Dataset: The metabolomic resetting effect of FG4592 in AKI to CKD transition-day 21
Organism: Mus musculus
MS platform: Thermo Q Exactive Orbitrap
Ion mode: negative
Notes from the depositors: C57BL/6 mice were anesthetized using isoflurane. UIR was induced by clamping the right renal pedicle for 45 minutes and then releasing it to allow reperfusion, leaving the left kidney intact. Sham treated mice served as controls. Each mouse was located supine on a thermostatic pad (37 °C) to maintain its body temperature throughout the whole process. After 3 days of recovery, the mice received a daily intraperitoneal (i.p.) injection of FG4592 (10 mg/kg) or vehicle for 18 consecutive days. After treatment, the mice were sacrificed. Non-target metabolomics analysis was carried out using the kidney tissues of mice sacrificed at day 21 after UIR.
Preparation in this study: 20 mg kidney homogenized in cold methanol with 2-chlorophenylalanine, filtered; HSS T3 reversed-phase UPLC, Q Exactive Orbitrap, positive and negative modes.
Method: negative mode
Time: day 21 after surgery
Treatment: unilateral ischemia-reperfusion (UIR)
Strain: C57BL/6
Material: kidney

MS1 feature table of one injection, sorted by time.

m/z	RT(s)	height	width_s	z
113.023	650	1.9e5	520	-
195.050	650	9.4e4	33	-
208.082	650	3.9e4	7	-
104.952	650	3.6e4	7	-
94.923	650	3.4e4	7	-
92.926	650	3.4e4	9	-
174.022	650	2.6e4	9	-
353.201	652	5.0e5	5	1
421.211	652	4.5e5	5	-
132.866	652	2.7e5	17	-
129.054	652	2.2e5	198	-
365.201	652	1.3e5	4	-
119.946	652	1.1e5	9	-
102.018	652	1.1e5	439	-
351.218	652	9.5e4	10	-
85.998	652	8.7e4	62	-
377.086	652	8.3e4	5	-
115.002	652	7.6e4	25	-
226.966	652	6.8e4	9	-
136.862	652	6.7e4	13	-
406.227	652	6.5e4	7	-
218.949	652	6.4e4	8	-
289.069	652	5.9e4	14	-
121.943	652	5.9e4	11	-
180.972	652	5.5e4	15	-
178.025	652	5.5e4	16	-
82.953	652	3.5e4	20	-
286.938	652	3.1e4	8	-
379.234	652	2.9e4	13	-
309.208	652	2.8e4	10	-
241.144	652	2.6e4	15	-
132.899	653	2.6e5	45	-
191.034	653	2.6e5	751	-
197.807	653	8.6e4	8	-
502.094	653	6.1e4	7	-
199.804	653	5.1e4	7	-
255.822	653	4.8e4	6	-
351.103	653	3.6e4	11	-
404.105	653	3.3e4	10	-
174.055	653	3.3e4	15	-
151.888	653	3.0e4	26	-
267.161	653	2.9e4	17	-
154.013	653	2.8e4	13	-
229.144	653	2.5e4	18	-
134.046	654	6.7e5	3	-
122.023	654	4.9e5	28	-
142.923	654	1.8e5	18	-
104.042	654	1.2e5	525	-
397.227	654	9.7e4	7	-
190.050	654	2.8e4	4	-
414.214	654	2.7e4	9	-
159.055	654	2.5e4	22	-
117.018	654	3.4e5	29	-
131.034	654	2.6e5	41	-
179.034	654	3.3e4	3	-
310.990	654	2.9e4	2	-
99.044	654	2.9e4	15	-
123.055	654	2.6e4	3	-
124.039	655	3.6e5	20	-
309.992	655	8.7e4	30	-
112.014	655	5.0e4	50	-
386.970	655	3.2e4	4	-
167.931	655	3.0e4	9	-
283.104	655	2.7e4	3	-
308.993	655	3.6e5	6	-
504.211	655	5.5e4	3	-
477.192	655	3.9e4	2	-
85.028	655	3.4e4	15	-
172.060	656	4.6e4	43	-
144.029	656	2.6e4	10	-
350.201	656	8.8e4	6	-
170.081	656	4.4e4	59	-
175.060	656	3.5e4	7	-
134.046	657	6.8e5	6	-
135.970	657	4.2e5	25	-
323.021	657	3.1e5	15	-
350.040	657	1.9e5	41	1
325.018	657	1.1e5	16	-
138.001	657	3.6e4	30	-
185.962	657	3.4e4	31	-
335.060	657	3.2e4	4	-
169.050	657	3.0e4	7	-
180.029	657	2.9e4	21	-
176.045	657	2.5e4	4	-
313.099	657	2.5e4	18	-
169.833	658	2.8e5	15	-
408.243	658	1.9e5	5	-
362.201	658	1.3e5	5	-
218.103	658	1.2e5	27	-
273.884	658	7.9e4	28	-
213.879	658	7.0e4	7	-
210.931	658	5.5e4	14	-
206.082	658	4.1e4	51	-
500.058	658	3.8e4	9	-
188.056	658	3.8e4	12	-
438.217	658	3.4e4	8	-
473.039	658	3.3e4	16	-
232.924	658	3.2e4	27	-
210.070	658	3.0e4	7	-
253.074	658	2.8e4	4	-
241.119	658	2.7e4	8	-
272.884	659	3.5e5	28	-
216.853	659	2.8e5	4	-
621.250	659	2.8e5	5	2
167.836	659	2.7e5	15	-
274.094	659	2.4e5	8	-
563.206	659	2.4e5	4	-
573.235	659	2.1e5	6	1
416.230	659	2.0e5	5	1
590.226	659	1.8e5	4	-
616.235	659	1.5e5	4	2
389.211	659	1.4e5	5	-
411.243	659	1.3e5	4	-
162.841	659	8.5e4	4	-
213.149	659	7.7e4	15	-
155.864	659	6.4e4	8	-
195.810	659	6.2e4	5	-
210.066	659	5.7e4	5	-
125.899	659	5.7e4	12	-
400.999	659	5.4e4	5	-
215.128	659	4.5e4	6	-
382.988	659	3.7e4	5	-
515.085	659	3.7e4	5	-
184.097	659	3.3e4	30	-
183.102	659	2.9e4	7	-
271.192	659	2.9e4	6	-
341.074	659	2.8e4	15	-
145.061	659	2.5e4	15	-
208.934	660	1.5e5	17	-
442.227	660	1.3e5	4	-
377.234	660	6.8e4	10	-
278.140	660	5.0e4	4	-
337.089	660	5.0e4	16	-
209.118	660	4.7e4	10	-
324.021	660	4.3e4	11	-
163.014	660	3.3e4	39	-
227.066	660	3.2e4	17	-
343.995	660	2.9e4	19	-
124.998	660	2.7e4	7	-
171.831	661	1.5e5	14	-
160.060	661	6.1e4	100	-
92.673	661	4.6e4	8	-
199.097	661	4.5e4	95	-
173.828	661	4.3e4	7	-
285.208	661	2.9e4	23	-
283.122	661	2.8e4	4	-
134.046	661	6.6e5	3	-
135.893	661	6.0e5	16	-
221.085	661	9.4e4	4	-
613.252	661	6.5e4	3	2
465.196	661	4.6e4	2	-
185.117	661	2.5e4	8	-
136.998	662	4.2e5	19	-
448.307	662	6.0e4	3	-
418.151	662	3.0e4	7	-
142.926	662	2.5e4	17	-
134.898	663	3.1e4	6	-
223.046	663	3.2e4	4	-
134.046	664	6.6e5	9	-
87.007	664	3.9e5	9	-
248.960	664	3.2e4	16	-
278.982	664	2.9e4	20	-
154.013	665	2.9e4	17	-
176.010	665	2.9e4	3	-
149.988	665	2.8e4	16	-
176.046	665	2.6e4	6	-
465.213	666	1.8e5	3	1
207.102	666	1.0e5	5	-
163.050	666	3.4e4	26	-
126.928	666	3.0e4	13	-
195.077	666	2.9e4	7	-
127.002	666	2.8e4	14	-
115.058	666	2.5e4	6	-
394.227	666	5.0e5	4	1
420.243	666	1.3e5	5	1
250.018	666	2.8e4	19	-
594.342	666	2.7e4	8	-
350.201	667	1.0e5	4	-
196.061	667	2.9e4	7	-
627.250	667	6.5e5	4	2
122.023	667	4.7e5	39	-
302.089	667	3.4e4	3	-
132.029	667	2.6e4	9	-
159.055	667	2.5e4	9	-
87.007	668	3.9e5	4	-
453.160	668	1.5e5	4	-
351.218	668	1.1e5	10	-
470.150	668	7.9e4	3	-
369.240	668	4.1e4	3	-
110.034	668	4.1e4	57	-
180.972	668	3.0e4	21	-
295.104	668	2.8e4	36	-
531.248	668	2.7e4	13	-
116.034	668	2.8e5	21	-
384.215	668	7.1e4	4	-
443.131	668	5.7e4	3	-
125.899	668	5.6e4	11	-
179.034	668	3.5e4	25	-
167.931	668	2.7e4	15	-
201.124	669	3.6e4	34	-
